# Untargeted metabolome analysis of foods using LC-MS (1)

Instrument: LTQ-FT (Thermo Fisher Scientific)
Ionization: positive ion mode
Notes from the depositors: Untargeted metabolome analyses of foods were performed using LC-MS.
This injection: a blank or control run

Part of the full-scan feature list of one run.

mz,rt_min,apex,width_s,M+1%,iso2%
856.137,73.09,8.8e3,19,-,-
846.122,73.09,8.2e3,10,-,-
254.092,73.09,8.0e3,16,-,-
253.096,73.09,6.9e3,18,-,-
253.082,73.12,2.0e5,24,14,18
505.153,73.12,8.9e4,18,34,-
1125.864,73.12,2.4e4,24,-,-
394.603,73.12,2.3e4,11,-,-
532.123,73.12,2.3e4,16,68,-
847.134,73.12,2.1e4,16,-,-
524.137,73.12,2.0e4,16,76,-
460.358,73.12,1.5e4,10,-,-
605.088,73.12,1.4e4,15,-,-
450.784,73.12,1.3e4,26,-,-
1118.867,73.12,1.3e4,19,-,-
505.177,73.12,1.2e4,12,43,-
324.206,73.12,1.2e4,21,-,-
650.086,73.12,1.0e4,14,-,-
855.131,73.12,9.8e3,26,-,-
517.593,73.12,9.7e3,18,-,-
518.960,73.12,8.5e3,11,-,-
450.221,73.12,8.4e3,16,-,-
253.085,73.15,8.2e6,24,10,1
505.163,73.15,2.3e6,16,29,4
690.573,73.15,3.4e4,8,-,-
613.844,73.15,3.1e4,8,-,-
595.060,73.15,2.4e4,23,42,-
745.541,73.15,1.2e4,23,-,-
857.127,73.15,9.5e3,24,-,-
251.876,73.15,8.5e3,16,-,-
954.589,73.15,8.1e3,14,-,-
560.176,73.15,7.3e3,16,-,-
251.873,73.15,7.2e3,16,-,-
776.216,73.17,1.0e5,18,64,9
964.819,73.17,7.2e4,23,-,-
962.241,73.17,6.4e4,24,-,-
690.549,73.17,5.7e4,16,-,-
613.824,73.17,5.3e4,16,-,-
516.973,73.17,4.7e4,24,-,-
959.677,73.17,4.5e4,24,-,-
789.193,73.17,4.4e4,16,-,-
552.443,73.17,3.4e4,17,-,-
518.462,73.17,3.4e4,21,-,-
839.164,73.17,2.8e4,23,-,-
552.438,73.17,2.6e4,20,-,-
480.491,73.17,2.4e4,23,-,-
518.835,73.17,2.4e4,23,-,-
424.963,73.17,2.3e4,9,-,-
394.609,73.17,2.3e4,9,-,-
424.955,73.17,2.2e4,24,-,-
502.222,73.17,2.1e4,9,-,-
960.957,73.17,1.8e4,21,-,-
519.959,73.17,1.8e4,18,-,-
845.071,73.17,1.7e4,24,-,-
519.584,73.17,1.7e4,24,-,-
963.528,73.17,1.6e4,21,-,-
750.983,73.17,1.4e4,8,-,-
368.300,73.17,1.3e4,8,-,-
448.539,73.17,1.3e4,17,-,-
517.345,73.17,1.3e4,8,-,-
747.863,73.17,1.1e4,12,-,-
849.139,73.17,8.7e3,19,69,-
650.659,73.17,7.8e3,8,-,-
255.537,73.17,7.1e3,14,-,-
163.850,73.17,7.0e3,13,-,-
1381.040,73.20,3.5e4,17,-,-
920.719,73.20,2.4e4,8,-,-
424.959,73.20,2.4e4,21,-,-
520.711,73.20,1.9e4,24,-,-
460.369,73.20,1.9e4,16,-,-
516.232,73.20,1.2e4,24,-,-
253.096,73.20,8.1e3,18,-,-
690.561,73.22,5.4e4,6,-,-
613.834,73.22,5.2e4,6,-,-
789.210,73.22,4.0e4,12,-,-
552.452,73.22,3.6e4,12,-,-
424.966,73.22,2.8e4,11,-,-
502.230,73.22,2.3e4,6,-,-
920.737,73.22,2.2e4,11,-,-
658.665,73.22,1.9e4,9,48,-
1104.875,73.22,1.8e4,14,-,-
1113.185,73.22,9.7e3,9,-,-
255.088,73.22,8.4e3,28,-,-
841.194,73.22,7.5e3,17,-,-
1104.837,73.30,1.1e4,10,-,-
690.504,73.33,1.8e4,10,-,-
690.526,73.33,1.4e4,12,-,-
424.934,73.33,1.1e4,8,-,-
413.232,73.33,1.0e4,23,-,-
630.028,73.33,8.7e3,38,-,-
364.269,73.33,7.5e3,16,-,-
789.175,73.36,1.7e4,12,-,-
394.597,73.36,1.0e4,10,-,-
502.210,73.36,7.5e3,12,-,-
460.360,73.39,7.4e3,12,-,-
254.089,73.41,1.7e5,8,-,-
391.284,73.41,1.3e4,16,-,-
690.561,73.47,1.2e4,17,-,-
552.445,73.50,7.0e3,14,-,-
690.553,73.52,1.0e4,10,-,-
324.207,73.58,1.0e4,28,-,-
690.577,73.73,8.2e3,19,-,-
613.848,73.73,7.8e3,19,-,-
343.266,73.79,7.1e3,16,-,-
690.534,73.87,8.0e3,17,-,-
343.266,73.90,7.6e3,12,-,-
613.830,74.02,8.2e3,15,-,-
690.561,74.11,8.1e3,19,-,-
408.277,74.13,7.4e3,50,-,-
324.207,74.19,1.1e4,41,-,-
690.575,74.30,8.0e3,20,-,-
613.848,74.30,7.9e3,15,-,-
311.221,74.39,7.6e3,17,-,-
343.266,74.41,9.1e3,34,-,-
254.089,74.53,1.0e4,14,-,-
341.250,74.56,7.6e3,31,-,-
408.277,74.56,7.5e3,14,-,-
690.562,74.56,7.4e3,24,-,-
254.089,74.76,8.7e3,25,-,-
343.266,74.79,8.8e3,16,-,-
426.288,74.82,7.0e3,137,28,-
391.284,75.15,1.7e4,1197,-,-
613.848,75.21,7.5e3,46,-,-
324.207,75.27,1.3e4,45,26,-
613.834,75.33,7.2e3,7,-,-
690.535,75.39,7.4e3,16,-,-
327.271,75.48,6.9e3,54,24,-
311.221,75.51,7.3e3,22,-,-
613.833,75.54,7.3e3,12,-,-
690.560,75.57,7.6e3,22,-,-
253.086,75.77,2.8e4,10,17,-
690.593,75.80,7.9e3,12,-,-
613.863,75.80,7.1e3,8,-,-
341.250,76.01,9.2e3,98,-,-
690.569,76.03,7.9e3,31,-,-
613.844,76.03,7.9e3,32,-,-
346.258,76.09,1.3e4,230,-,-
324.207,76.09,1.1e4,57,-,-
690.583,76.12,7.5e3,11,-,-
613.852,76.12,7.0e3,16,-,-
690.565,76.30,8.0e3,25,-,-
341.250,76.51,9.3e3,16,-,-
311.221,76.57,8.1e3,48,-,-
690.554,76.69,7.0e3,23,-,-
876.531,76.75,8.0e3,18,47,-
613.836,76.81,7.8e3,15,-,-
690.562,76.84,7.9e3,24,-,-
311.221,76.84,7.7e3,26,16,-
327.271,76.87,6.9e3,33,-,-
426.288,76.90,7.6e3,79,-,-
832.504,76.93,1.5e4,16,47,14
788.479,77.14,2.0e4,22,45,17
613.834,77.18,7.3e3,15,-,-
690.550,77.18,6.9e3,17,-,-
613.846,77.26,7.4e3,9,-,-
324.207,77.29,1.1e4,27,-,-
253.086,77.32,1.6e4,21,-,-
744.452,77.35,2.2e4,21,44,13
311.221,77.35,7.7e3,21,-,-
341.250,77.50,1.1e4,63,-,-
311.221,77.50,8.0e3,23,-,-
700.426,77.56,2.2e4,19,42,12
613.845,77.58,7.7e3,21,-,-
690.573,77.58,7.5e3,21,-,-
613.840,77.71,7.9e3,14,-,-
364.269,77.73,2.1e4,409,-,-
346.258,77.73,1.4e4,119,-,-
656.400,77.76,1.6e4,21,43,8
613.832,77.88,7.3e3,18,-,-
690.547,77.94,7.3e3,25,-,-
612.374,78.03,1.1e4,20,36,-
408.277,78.03,8.6e3,356,-,-
327.271,78.03,8.3e3,62,-,-
341.250,78.06,1.2e4,46,-,-
324.207,78.09,1.2e4,46,-,-
613.822,78.15,7.3e3,25,-,-
253.086,78.20,1.4e4,18,16,-
324.207,78.26,1.1e4,16,22,-
311.221,78.29,8.2e3,16,-,-
373.240,78.38,7.1e3,150,-,-
613.848,78.50,7.3e3,23,-,-
253.086,78.56,1.2e4,24,-,-
613.862,78.62,7.0e3,9,-,-
327.271,78.68,8.5e3,36,-,-
324.207,78.71,1.1e4,54,-,-
613.839,78.90,7.7e3,18,-,-
690.566,78.90,7.6e3,18,-,-
311.221,78.92,8.0e3,43,-,-
343.266,79.07,1.8e4,205,21,-
690.557,79.07,7.6e3,21,-,-
613.831,79.07,7.2e3,32,-,-
690.540,79.34,7.2e3,18,-,-
343.266,79.43,2.2e4,58,-,-
297.242,79.52,7.0e3,31,24,-
253.086,79.61,9.3e3,25,-,-
327.271,79.64,9.6e3,55,-,-
324.207,79.70,1.1e4,27,-,-
311.221,79.91,7.6e3,44,24,-
690.570,79.91,7.6e3,46,-,-
613.840,79.91,7.2e3,45,-,-
253.086,79.94,9.0e3,9,-,-
324.207,80.11,1.1e4,18,-,-
253.086,80.11,7.5e3,16,-,-
613.826,80.17,7.4e3,14,-,-
690.549,80.17,7.4e3,14,-,-
253.086,80.35,7.8e3,9,-,-
690.559,80.44,8.0e3,23,-,-
253.086,80.49,8.1e3,40,15,-
324.207,80.52,1.1e4,50,-,-
311.221,80.55,7.7e3,19,30,-
613.834,80.55,7.2e3,21,-,-
311.221,80.67,8.1e3,17,22,-
690.574,80.81,7.5e3,12,-,-
613.853,80.84,7.3e3,12,-,-
346.258,80.90,1.2e4,430,-,-
426.288,80.90,7.4e3,239,-,-
311.221,80.96,7.3e3,35,-,-
408.277,81.02,7.4e3,28,-,-
690.584,81.13,7.4e3,19,-,-
613.860,81.13,6.8e3,7,-,-
253.086,81.22,6.9e3,11,15,-
324.207,81.31,1.1e4,56,-,-
358.368,81.37,7.0e3,27,23,-
613.838,81.43,7.1e3,14,-,-
690.591,81.63,7.2e3,18,-,-
613.862,81.66,6.9e3,11,-,-
327.271,81.75,1.2e4,133,-,-
311.221,81.75,7.3e3,24,-,-
374.363,81.94,1.5e4,25,26,-
311.221,81.94,7.5e3,37,-,-
690.552,82.03,7.5e3,11,-,-
613.827,82.03,7.3e3,9,-,-
324.207,82.12,1.0e4,11,-,-
324.207,82.27,1.0e4,33,-,-
297.242,82.36,7.5e3,31,25,-
343.266,82.55,8.4e3,84,-,-
408.277,82.67,9.1e3,100,23,-
613.819,82.70,7.4e3,27,-,-
690.544,82.70,7.1e3,28,-,-
408.277,82.86,9.0e3,164,-,-
690.559,82.92,6.9e3,46,-,-
327.271,82.98,1.2e4,26,-,-
690.567,82.98,7.4e3,15,-,-
613.839,82.98,7.0e3,19,-,-
297.242,83.07,7.8e3,45,-,-
390.303,83.07,7.3e3,78,-,-
341.250,83.10,3.3e4,113,-,-
690.547,83.13,7.6e3,13,-,-
613.821,83.13,7.4e3,11,-,-
376.287,83.16,2.3e4,80,19,-
690.575,83.19,7.0e3,7,-,-
381.243,83.26,1.3e4,95,23,-
690.560,83.32,7.1e3,13,-,-
613.843,83.38,7.2e3,9,-,-
613.822,83.41,7.1e3,17,-,-
324.207,83.44,1.1e4,69,-,-
613.812,83.50,7.0e3,13,-,-
690.534,83.54,7.1e3,13,-,-
311.221,83.60,7.0e3,45,-,-
690.563,83.70,7.3e3,15,-,-
613.836,83.70,7.2e3,10,-,-
297.242,83.73,8.9e3,51,-,-
327.271,83.76,1.3e4,58,-,-
343.266,83.94,8.0e3,81,-,-
324.207,84.15,9.3e3,20,26,-
690.590,84.15,7.0e3,20,-,-
297.242,84.33,9.5e3,9,-,-
690.580,84.39,7.3e3,16,-,-
690.585,84.45,7.5e3,16,-,-
613.854,84.45,7.4e3,35,-,-
399.253,84.54,8.0e3,86,-,-
613.833,84.63,7.5e3,5,-,-
690.559,84.63,7.4e3,9,-,-
399.253,84.97,8.4e3,66,-,-
690.566,84.97,7.3e3,23,-,-
394.298,85.04,1.6e4,216,26,-
332.279,85.04,8.1e3,52,17,-
690.590,85.17,7.2e3,17,-,-
613.874,85.23,7.3e3,7,-,-
332.279,85.38,8.1e3,31,-,-
343.266,85.50,7.4e3,55,-,-
690.567,85.53,7.4e3,16,-,-
613.838,85.53,7.1e3,20,-,-
297.242,85.76,1.1e4,92,-,-
690.568,85.76,7.2e3,18,-,-
332.279,85.88,7.3e3,20,-,-
690.549,85.94,6.9e3,13,-,-
408.277,86.00,9.0e3,66,-,-
690.587,86.03,7.3e3,11,-,-
559.133,86.15,7.5e3,18,-,-
558.134,86.18,2.6e4,19,6,21
523.097,86.18,7.7e3,18,32,26
613.853,86.27,7.2e3,9,-,-
690.582,86.27,7.2e3,5,-,-
332.279,86.36,9.1e3,69,19,-
297.242,86.63,1.3e4,49,-,-
440.267,86.91,7.5e3,298,-,-
613.815,87.12,6.9e3,17,-,-
440.267,87.28,7.0e3,22,26,-
332.279,87.45,1.0e4,36,23,-
690.560,88.00,6.9e3,11,-,-
613.813,88.05,6.9e3,24,-,-
332.279,88.21,1.1e4,36,-,-
980.595,88.53,9.5e3,23,46,14
936.568,88.79,1.5e4,42,51,19
343.266,88.88,7.8e3,83,21,-
892.542,89.10,2.7e4,38,51,16
848.515,89.35,3.7e4,38,51,13
332.279,89.57,1.4e4,103,22,-
804.489,89.67,4.0e4,36,47,13
324.207,89.67,1.0e4,411,-,-
343.266,89.70,7.4e3,28,-,-
760.463,89.98,3.1e4,38,48,9
613.805,90.17,7.2e3,19,-,-
332.279,90.27,1.2e4,93,19,-
716.437,90.30,3.0e4,40,41,-
343.266,90.58,8.9e3,8,-,-
672.410,90.61,2.1e4,40,41,-
690.516,90.65,7.0e3,13,-,-
628.384,90.96,1.3e4,38,-,-
389.112,91.22,1.3e4,21,25,19
343.266,91.51,9.9e3,95,23,-
536.264,91.66,1.0e4,18,45,-
522.249,91.72,1.4e4,18,28,-
297.242,91.81,2.1e4,323,-,-
458.278,91.96,7.4e3,242,-,-
632.153,91.99,1.3e4,18,36,24
332.279,92.05,8.6e3,45,19,-
297.242,92.21,1.9e4,9,22,-
297.242,92.75,2.1e4,95,17,-
332.279,93.03,7.5e3,53,20,-
458.278,93.09,7.6e3,94,-,-
690.543,93.24,6.9e3,60,-,-
597.116,93.52,7.4e3,21,43,31
632.153,93.55,3.7e4,21,35,25
646.169,93.55,9.2e3,19,50,33
324.207,93.71,7.1e3,36,-,-
613.825,93.91,6.9e3,12,-,-
341.251,94.03,1.2e4,153,-,-
458.278,94.26,8.8e3,56,-,-
556.155,94.35,7.5e3,19,35,29
283.263,94.95,7.0e3,11,22,-
283.263,95.07,7.2e3,16,-,-
297.242,95.10,1.9e4,79,-,-
341.251,95.20,7.1e3,48,-,-
283.263,95.38,7.1e3,20,19,-
297.242,95.56,1.6e4,186,-,-
1084.658,95.65,7.8e3,36,-,-
328.275,95.91,7.0e3,56,-,-
283.263,95.94,7.7e3,46,-,-
1040.633,96.07,1.4e4,39,63,23
997.609,96.29,1.8e4,37,35,-
359.261,96.33,1.5e4,419,20,-
283.263,96.36,7.7e3,14,17,-
996.605,96.49,3.1e4,37,-,-
283.263,96.55,7.4e3,15,-,-
690.549,96.71,7.4e3,21,-,-
952.579,96.78,3.6e4,36,56,20
328.275,96.93,1.1e4,58,10,-
345.282,96.93,8.2e3,147,25,-
908.552,96.96,3.5e4,36,53,17
327.271,97.09,6.9e4,157,16,3
653.536,97.09,1.0e4,127,-,-
328.275,97.22,1.1e4,28,-,-
864.526,97.25,3.5e4,34,47,15
820.500,97.56,2.7e4,34,53,-
534.285,97.65,1.7e4,21,33,-
520.269,97.69,9.3e4,19,29,4
506.254,97.69,7.3e4,19,28,3
489.227,97.69,4.2e4,19,25,4
573.296,97.69,3.4e4,19,34,7
559.281,97.69,1.9e4,19,37,-
994.475,97.72,7.0e3,15,60,24
776.473,97.75,2.1e4,34,44,16
283.263,97.78,6.8e3,57,-,-
733.451,97.91,7.6e3,33,-,-
732.447,98.05,1.5e4,31,-,-
706.173,98.29,1.2e4,20,55,31
688.421,98.32,9.6e3,32,47,-
494.173,98.38,7.0e3,14,-,-
480.157,98.47,1.1e5,21,7,14
481.157,98.47,2.4e4,21,-,-
445.119,98.50,1.8e5,19,21,14
463.130,98.50,9.7e4,21,22,16
485.113,98.50,1.0e4,23,-,-
445.112,98.53,7.3e3,23,-,-
690.590,98.56,7.5e3,27,-,-
556.442,99.10,7.3e3,24,-,-
512.416,99.48,7.0e3,23,24,-
706.172,99.70,4.6e4,17,45,32
720.189,99.70,1.5e4,17,53,34
653.572,100.02,8.0e3,102,-,-
283.263,100.05,6.9e3,17,-,-
667.607,100.09,7.1e3,140,-,-
690.553,100.12,9.3e3,11,-,-
613.828,100.12,8.4e3,13,-,-
658.511,100.12,6.9e3,65,-,-
426.288,100.15,2.3e4,585,16,-
297.242,100.15,1.1e4,39,-,-
690.566,100.15,1.1e4,7,-,-
